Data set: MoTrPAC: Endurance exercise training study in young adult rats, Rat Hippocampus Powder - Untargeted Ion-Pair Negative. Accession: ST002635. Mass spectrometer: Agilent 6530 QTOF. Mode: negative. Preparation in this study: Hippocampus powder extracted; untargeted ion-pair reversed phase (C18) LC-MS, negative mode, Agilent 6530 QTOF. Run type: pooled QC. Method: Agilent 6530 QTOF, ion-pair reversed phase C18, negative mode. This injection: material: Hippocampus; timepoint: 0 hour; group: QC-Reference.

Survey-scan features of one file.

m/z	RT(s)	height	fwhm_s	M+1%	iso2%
423.173	928	2.2e3	6	-	-
505.176	928	1.7e3	10	-	-
457.400	928	1.3e3	7	-	-
907.539	928	1.1e3	4	-	-
581.229	928	1.1e3	7	-	-
468.288	928	9.5e2	8	-	-
508.151	928	8.3e2	5	-	-
439.273	929	2.6e3	4	37	-
497.189	929	2.5e3	6	-	-
655.472	929	2.5e3	4	53	-
509.146	929	1.6e3	5	-	-
573.243	929	1.6e3	5	-	-
688.417	929	1.5e3	6	65	-
685.442	929	1.5e3	4	-	-
821.435	929	1.4e3	5	-	-
582.165	929	1.2e3	5	-	-
579.191	929	1.1e3	6	-	-
481.123	929	1.1e3	38	-	-
904.567	929	9.4e2	5	-	-
669.182	929	9.3e2	5	-	-
530.307	929	8.6e2	6	-	-
665.095	929	8.1e2	10	-	-
544.281	930	2.9e3	9	-	-
576.217	930	2.1e3	5	-	-
984.148	930	1.4e3	5	-	-
608.496	930	1.1e3	4	-	-
590.155	930	9.5e2	6	-	-
821.035	930	9.2e2	10	-	-
580.119	930	9.0e2	13	-	-
313.170	930	7.9e2	6	-	-
854.254	931	3.4e3	5	-	-
681.323	931	2.7e3	5	36	-
483.299	931	2.1e3	6	-	-
939.232	931	2.1e3	6	43	-
1024.209	931	1.7e3	6	-	-
654.364	931	1.5e3	8	-	-
1109.187	931	1.5e3	6	-	-
305.023	931	1.4e3	20	-	-
559.954	931	1.1e3	16	-	-
638.985	931	1.0e3	17	-	-
396.150	931	1.0e3	13	-	-
444.309	931	9.9e2	5	-	-
729.592	931	8.7e2	21	-	-
100.934	931	8.7e2	26	-	-
1030.352	931	8.1e2	12	-	-
312.173	932	2.1e3	5	-	-
527.328	932	2.1e3	6	-	-
677.997	932	1.0e3	16	-	-
323.220	932	9.1e2	15	-	-
606.239	933	3.4e3	7	-	-
861.173	933	2.4e3	6	-	-
776.192	933	2.0e3	6	45	-
526.458	933	1.8e3	6	-	-
653.453	933	1.6e3	4	62	-
567.439	933	1.5e3	4	-	-
703.429	933	1.2e3	5	-	-
661.442	933	1.1e3	4	-	-
603.265	933	1.1e3	5	-	-
1116.103	933	1.1e3	6	-	-
487.386	933	9.8e2	6	-	-
968.517	933	9.5e2	4	-	-
680.974	933	9.5e2	17	-	-
516.966	933	9.3e2	15	-	-
392.976	933	8.9e2	13	-	-
664.413	933	8.5e2	6	-	-
601.942	933	8.2e2	15	-	-
946.148	934	2.6e3	5	-	-
634.219	934	2.5e3	5	-	-
637.195	934	2.4e3	4	-	-
643.236	934	1.9e3	4	-	-
1031.125	934	1.6e3	6	-	-
471.261	934	1.4e3	11	-	-
728.214	934	1.4e3	4	-	-
487.141	934	1.4e3	5	-	-
623.417	934	1.3e3	5	-	-
659.402	934	1.3e3	5	-	-
615.378	934	1.2e3	4	-	-
636.009	934	1.1e3	17	-	-
485.144	935	3.2e3	5	-	-
558.165	935	2.7e3	5	-	-
796.434	935	2.5e3	4	-	-
469.029	935	2.4e3	18	-	-
782.570	935	2.2e3	5	38	-
546.281	935	2.2e3	9	-	-
799.413	935	1.9e3	4	46	-
640.168	935	1.9e3	5	-	-
494.330	935	1.7e3	19	-	-
886.190	935	1.5e3	5	-	-
793.462	935	1.3e3	4	-	-
468.280	935	1.2e3	8	-	-
491.328	935	1.2e3	18	-	-
555.287	935	1.2e3	6	-	-
796.261	935	1.2e3	6	-	-
881.414	935	1.2e3	4	-	-
971.864	935	9.8e2	4	-	-
633.036	935	9.0e2	19	-	-
538.352	936	3.4e3	7	35	-
609.351	936	3.3e3	5	-	-
716.233	936	2.8e3	4	58	-
606.377	936	1.9e3	6	-	-
801.215	936	1.8e3	5	73	-
971.165	936	1.8e3	6	-	-
542.323	936	1.8e3	9	-	-
466.297	936	1.4e3	7	-	-
520.312	936	1.0e3	10	-	-
1056.145	936	1.0e3	4	105	-
495.140	936	8.5e2	7	-	-
457.318	937	1.4e3	10	-	-
812.585	937	1.4e3	8	69	-
769.461	937	1.3e3	4	-	-
650.366	937	1.0e3	12	-	-
682.392	937	9.8e2	10	-	-
908.680	938	2.2e3	4	-	-
656.316	938	1.6e3	12	-	-
578.515	938	1.4e3	5	-	-
390.306	938	1.3e3	6	-	-
859.542	938	1.2e3	7	-	-
826.594	938	1.2e3	15	-	-
911.246	938	1.1e3	17	-	-
626.306	938	1.0e3	9	-	-
786.124	938	9.1e2	9	-	-
555.438	938	8.3e2	6	-	-
764.521	939	3.1e3	5	49	-
544.291	939	3.0e3	11	-	-
616.169	939	2.9e3	8	33	-
800.581	939	2.7e3	6	55	-
692.221	939	2.3e3	8	46	-
632.257	939	2.1e3	9	-	-
887.188	939	1.9e3	10	-	-
533.395	939	1.7e3	5	-	-
595.321	939	1.7e3	6	-	-
915.417	939	1.4e3	7	89	-
972.165	939	1.2e3	9	-	-
619.540	939	1.2e3	6	-	-
873.557	939	1.1e3	6	67	-
836.388	939	1.1e3	7	-	-
741.291	939	1.0e3	9	-	-
826.271	939	9.5e2	18	-	-
657.440	939	9.0e2	4	-	-
328.197	939	8.4e2	20	-	-
1090.804	939	8.1e2	4	-	-
241.217	940	2.5e3	5	-	-
870.582	940	2.4e3	5	41	-
1185.898	940	2.3e3	5	85	-
750.639	940	2.0e3	5	53	-
698.171	940	1.8e3	8	-	-
619.144	940	1.8e3	7	-	-
856.567	940	1.6e3	8	-	-
678.392	940	1.6e3	9	-	-
758.571	940	1.5e3	5	-	-
846.524	940	1.5e3	5	-	-
613.389	940	1.5e3	8	-	-
912.443	940	1.3e3	6	-	-
569.487	940	1.3e3	7	-	-
379.158	940	1.3e3	5	-	-
521.457	940	1.2e3	4	-	-
711.553	940	1.2e3	7	-	-
783.146	940	1.2e3	6	-	-
780.172	940	1.1e3	5	-	-
1142.117	940	1.0e3	7	-	-
1135.637	940	1.0e3	5	-	-
568.314	940	9.6e2	14	-	-
1081.201	940	8.4e2	12	-	-
949.866	940	7.9e2	8	-	-
997.416	940	7.9e2	5	-	-
543.439	941	3.3e3	7	40	-
1050.657	941	3.1e3	6	77	24
534.166	941	2.7e3	9	32	-
695.197	941	2.3e3	7	33	-
689.248	941	2.1e3	6	-	-
701.146	941	1.8e3	7	-	-
704.120	941	1.3e3	6	-	-
823.616	941	1.2e3	8	-	-
1025.842	941	1.0e3	9	-	-
422.174	941	9.5e2	5	-	-
675.412	941	8.1e2	6	-	-
1000.389	941	8.0e2	5	-	-
947.864	942	1.7e3	8	-	-
918.392	942	1.4e3	7	54	-
347.219	942	1.4e3	8	-	-
998.165	942	1.1e3	4	-	-
429.223	942	8.1e2	6	-	-
561.420	942	8.0e2	10	-	-
933.690	943	2.5e3	5	-	-
438.299	943	1.2e3	7	-	-
608.247	943	1.1e3	10	-	-
713.472	944	3.2e3	5	64	-
604.528	944	1.6e3	5	-	-
384.311	944	1.4e3	7	-	-
499.203	945	2.3e3	5	-	-
402.298	945	1.7e3	24	-	-
760.586	945	1.6e3	6	61	-
575.256	945	1.6e3	4	-	-
621.337	945	1.6e3	6	-	-
565.285	945	1.5e3	6	-	-
511.159	945	1.4e3	7	-	-
680.973	945	1.2e3	15	-	-
578.231	945	1.2e3	9	-	-
884.596	945	1.1e3	13	-	-
824.603	945	1.1e3	17	-	-
887.575	945	1.1e3	6	75	-
937.587	945	1.0e3	5	-	-
584.182	945	8.8e2	6	-	-
633.035	945	8.7e2	18	-	-
530.222	945	8.6e2	12	-	-
666.185	945	7.9e2	7	-	-
618.299	945	7.9e2	24	-	-
802.595	946	3.1e3	7	64	-
581.207	946	1.2e3	7	-	-
713.295	946	1.2e3	8	-	-
650.266	946	1.1e3	5	-	-
1053.207	946	1.1e3	10	-	-
562.309	946	9.7e2	10	-	-
622.368	946	9.7e2	8	-	-
799.764	946	8.7e2	6	-	-
663.207	946	7.8e2	4	-	-
852.612	947	3.1e3	5	48	-
486.876	947	2.3e3	31	-	-
805.441	947	2.0e3	5	62	-
1096.220	947	1.7e3	7	-	-
628.321	947	1.2e3	11	-	-
883.248	947	1.1e3	6	-	-
569.455	947	9.8e2	5	-	-
641.960	947	9.2e2	15	-	-
683.946	947	9.2e2	18	-	-
806.619	947	9.1e2	37	-	-
807.619	947	8.4e2	8	-	-
328.198	947	8.0e2	23	-	-
671.334	948	3.1e3	7	-	-
352.211	948	2.8e3	7	30	-
1108.715	948	1.9e3	5	-	-
790.595	948	1.8e3	7	58	-
434.214	948	1.4e3	6	-	-
1193.691	948	1.2e3	5	54	-
477.952	948	1.1e3	17	-	-
431.239	948	1.1e3	8	-	-
968.226	948	8.1e2	10	-	-
789.612	948	7.8e2	15	-	-
349.236	949	3.1e3	5	28	-
595.995	949	1.8e3	16	-	-
1122.996	949	1.5e3	17	-	-
834.335	949	1.2e3	8	-	-
467.287	949	8.3e2	10	-	-
677.999	950	1.5e3	15	-	-
573.343	950	8.5e2	7	-	-
548.344	950	8.3e2	4	-	-
472.003	951	3.0e3	18	-	-
387.026	951	2.7e3	18	-	-
554.007	951	2.0e3	17	-	-
390.000	951	1.9e3	17	-	-
556.980	951	1.7e3	19	-	-
516.968	951	1.6e3	12	-	-
1038.017	951	1.5e3	11	-	-
665.423	951	1.5e3	5	-	-
638.985	951	1.1e3	16	-	-
636.346	951	1.1e3	10	-	-
910.996	951	9.1e2	10	-	-
280.157	951	9.0e2	17	-	-
601.944	951	8.8e2	15	-	-
570.353	952	1.8e3	6	-	-
551.031	952	1.7e3	16	-	-
610.373	952	1.4e3	9	59	-
491.323	952	1.4e3	19	-	-
132.924	952	1.2e3	17	-	-
788.616	952	1.2e3	21	-	-
824.288	952	1.1e3	6	-	-
1088.978	952	8.5e2	10	-	-
765.950	952	7.9e2	13	-	-
715.415	953	2.6e3	7	-	-
390.311	953	1.8e3	17	-	-
513.992	953	1.6e3	17	-	-
494.328	953	1.5e3	9	-	-
598.969	953	1.5e3	15	-	-
953.042	953	1.3e3	30	-	-
675.022	953	1.1e3	16	-	-
528.474	953	9.9e2	14	-	-
739.308	953	9.2e2	5	-	-
909.267	953	8.7e2	7	-	-
718.012	953	8.6e2	16	-	-
392.976	953	8.5e2	15	-	-
654.336	953	7.9e2	8	-	-
469.029	954	2.7e3	20	-	-
712.438	954	1.5e3	6	45	-
450.299	954	1.4e3	7	-	-
868.063	954	1.4e3	33	-	-
571.354	954	1.1e3	10	-	-
496.304	954	1.0e3	8	-	-
307.997	954	8.7e2	14	-	-
401.898	955	2.7e3	17	-	-
469.259	955	2.6e3	6	-	-
667.624	955	2.1e3	31	-	-
474.979	955	2.0e3	17	-	-
305.023	955	1.2e3	7	-	-
475.206	955	1.1e3	7	-	-
1124.207	955	1.0e3	17	-	-
981.951	955	9.2e2	10	-	-
736.054	955	8.8e2	18	-	-
835.048	955	8.3e2	30	-	-
403.298	955	8.1e2	4	-	-
472.231	956	2.8e3	5	37	-
316.922	956	2.1e3	5	-	-
552.356	956	2.0e3	9	-	-
1160.131	956	1.8e3	5	-	-
668.626	956	1.6e3	17	35	-
593.021	956	1.6e3	12	-	-
633.485	956	1.4e3	7	-	-
554.232	956	1.4e3	7	-	-
551.257	956	1.3e3	4	-	-
882.613	956	1.2e3	27	-	-
764.555	956	9.6e2	11	-	-
557.206	956	8.2e2	5	-	-
665.095	956	7.9e2	13	-	-
905.195	957	2.9e3	5	-	-
499.364	957	2.7e3	5	30	-
990.175	957	2.7e3	5	35	-
1075.150	957	2.6e3	4	-	-
562.356	957	2.3e3	8	-	-
574.334	957	1.4e3	7	-	-
511.017	957	1.3e3	17	-	-
559.956	957	1.1e3	16	-	-
492.322	957	8.6e2	18	-	-
828.613	958	3.1e3	8	57	-
644.318	958	2.2e3	7	52	-
647.291	958	2.0e3	6	-	-
112.986	958	1.8e3	11	-	-
728.644	958	1.2e3	27	-	-
726.318	958	1.1e3	5	-	-
729.291	958	9.8e2	4	-	-
1051.516	958	9.6e2	10	-	-
480.927	958	8.7e2	16	-	-
558.333	959	2.3e3	11	-	-
1173.626	959	2.0e3	5	70	-
834.533	959	1.8e3	8	71	-
1007.265	959	1.2e3	14	-	-
913.363	959	1.1e3	8	53	-
610.407	959	1.0e3	8	-	-
545.281	959	9.8e2	23	-	-
1001.312	959	8.7e2	12	-	-
568.363	960	3.2e3	8	-	-
831.361	960	3.0e3	7	31	-
523.328	960	2.4e3	7	35	-
1187.743	960	2.2e3	6	57	-
919.314	960	1.9e3	9	-	-
838.311	960	1.0e3	10	-	-
63.993	960	1.0e3	24	-	-
1046.690	960	8.9e2	5	-	-
352.244	960	8.3e2	19	-	-
437.270	960	8.2e2	13	-	-
837.311	961	3.3e3	11	40	-
611.526	961	3.1e3	5	-	-
834.336	961	3.1e3	11	44	-
355.265	961	1.9e3	5	-	-
922.287	961	1.8e3	12	40	-
828.386	961	1.4e3	10	67	-
848.549	961	1.2e3	8	69	-
916.340	961	1.2e3	7	45	-
668.449	961	8.2e2	7	-	-
746.615	961	7.9e2	21	-	-
143.992	962	2.8e3	13	-	-
924.868	962	1.7e3	7	48	-
560.330	962	1.3e3	7	-	-
559.334	962	1.2e3	7	-	-
643.313	962	9.4e2	9	-	-
948.553	963	3.3e3	7	55	-
1027.581	963	2.0e3	7	49	-
923.864	963	1.7e3	8	-	-
293.249	963	1.7e3	8	-	-
630.388	963	1.5e3	5	-	-
414.360	963	1.5e3	6	-	-
665.249	963	1.3e3	8	50	-
1115.531	963	1.2e3	6	-	-
627.415	963	1.2e3	4	-	-
590.390	963	1.1e3	20	-	-
568.315	963	1.0e3	26	-	-
824.614	963	1.0e3	11	-	-
1092.240	963	9.7e2	11	-	-
509.394	963	9.7e2	8	-	-
760.587	963	8.6e2	7	-	-
398.176	963	8.2e2	5	-	-
1177.236	964	2.8e3	4	-	-
1030.556	964	2.2e3	7	72	-
896.656	964	2.2e3	6	-	-
1141.798	964	1.9e3	6	64	-
510.166	964	1.8e3	9	-	-
584.473	964	1.8e3	11	-	-
779.466	964	1.6e3	4	-	-
702.641	964	1.6e3	4	-	-
1033.531	964	1.4e3	6	70	-
431.353	964	1.4e3	5	-	-
1002.846	964	1.4e3	5	-	-
1024.605	964	1.2e3	5	-	-
677.149	964	1.0e3	6	-	-
1112.557	964	1.0e3	6	42	-
545.490	964	1.0e3	7	-	-
782.439	965	2.2e3	8	51	-
671.198	965	2.0e3	7	52	-
975.683	965	1.7e3	5	60	-
668.225	965	1.7e3	9	-	-
978.655	965	1.6e3	5	-	-
595.541	965	1.5e3	7	-	-
